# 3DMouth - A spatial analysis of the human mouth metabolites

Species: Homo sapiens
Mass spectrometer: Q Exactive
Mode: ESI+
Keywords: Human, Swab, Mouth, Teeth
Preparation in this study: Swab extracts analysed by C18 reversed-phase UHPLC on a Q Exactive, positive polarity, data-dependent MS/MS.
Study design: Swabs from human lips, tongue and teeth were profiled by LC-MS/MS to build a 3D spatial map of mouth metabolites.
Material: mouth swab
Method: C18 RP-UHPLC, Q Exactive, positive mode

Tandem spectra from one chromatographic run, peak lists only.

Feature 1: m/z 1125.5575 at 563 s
strong (>30%): 1125.5516 103.0757
medium (5-30%): 147.1015
weak (<5%): 89.0611 95.0174 147.0490 104.0802 87.0454 255.2355 133.0877 117.0927

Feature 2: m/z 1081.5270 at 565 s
strong (>30%): 1081.5245 103.0757
medium (5-30%): 147.1015
weak (<5%): 89.0611 104.0790 133.0862 147.0475 95.0163 299.0659 225.0462 91.0589 447.3550 87.0454 359.0323

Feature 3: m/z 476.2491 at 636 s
strong (>30%): 155.0702 433.2065
medium (5-30%): 173.0834 217.1075 434.2193 111.0452 389.1838
weak (<5%): 156.0753 112.0883 403.1191 85.0770 261.1378 133.1612

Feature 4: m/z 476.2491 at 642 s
strong (>30%): 155.0702 433.2063
medium (5-30%): 173.0831 217.1103 434.2173 111.0452 389.1839 156.0749
weak (<5%): 89.0606 330.8502 87.0925 110.0725 103.0757 113.0604

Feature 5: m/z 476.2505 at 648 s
strong (>30%): 155.0703 433.2068
medium (5-30%): 90.9781 217.1103 173.0833 434.2173 389.1846 111.0453
weak (<5%): 235.2817 209.0913 181.1601 83.0502 380.6743 130.1384

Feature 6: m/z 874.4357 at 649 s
strong (>30%): 103.0769 226.9548 90.9771 158.9660
medium (5-30%): 857.4357 853.6033 820.2233 857.6730 853.7565 147.1026 874.4337 849.4310 824.4268 846.6269

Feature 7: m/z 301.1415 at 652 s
strong (>30%): 301.1413
medium (5-30%): 88.0768 269.9008 106.0876 90.9778 186.9126 224.9002 85.0775 284.2970 98.0732

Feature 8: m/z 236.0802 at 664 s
strong (>30%): 236.0802 155.0723 213.9443 163.0300
medium (5-30%): 214.0890 84.9611 172.9773 115.9643 213.9243 117.9993 119.0029 99.9886 181.0407 159.0691

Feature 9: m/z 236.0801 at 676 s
strong (>30%): 213.9223 236.0802
medium (5-30%): 155.0703 201.9226 231.9331 183.9122 203.9413 169.9352 163.0276 113.9639 84.9610 219.9370 214.9269 214.0887

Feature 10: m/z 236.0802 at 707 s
strong (>30%): 213.9223
medium (5-30%): 201.9224 203.9382 183.9121 231.9366 169.9330 155.0700 219.9329 214.9266 163.0300
weak (<5%): 185.9305 84.9610 214.0884 173.0829

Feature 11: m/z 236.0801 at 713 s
strong (>30%): 213.9224
medium (5-30%): 201.9226 203.9381 183.9120 231.9326 169.9351 236.0802 155.0702 219.9328 163.0276 214.0854 214.9263 84.9611
weak (<5%): 185.9304
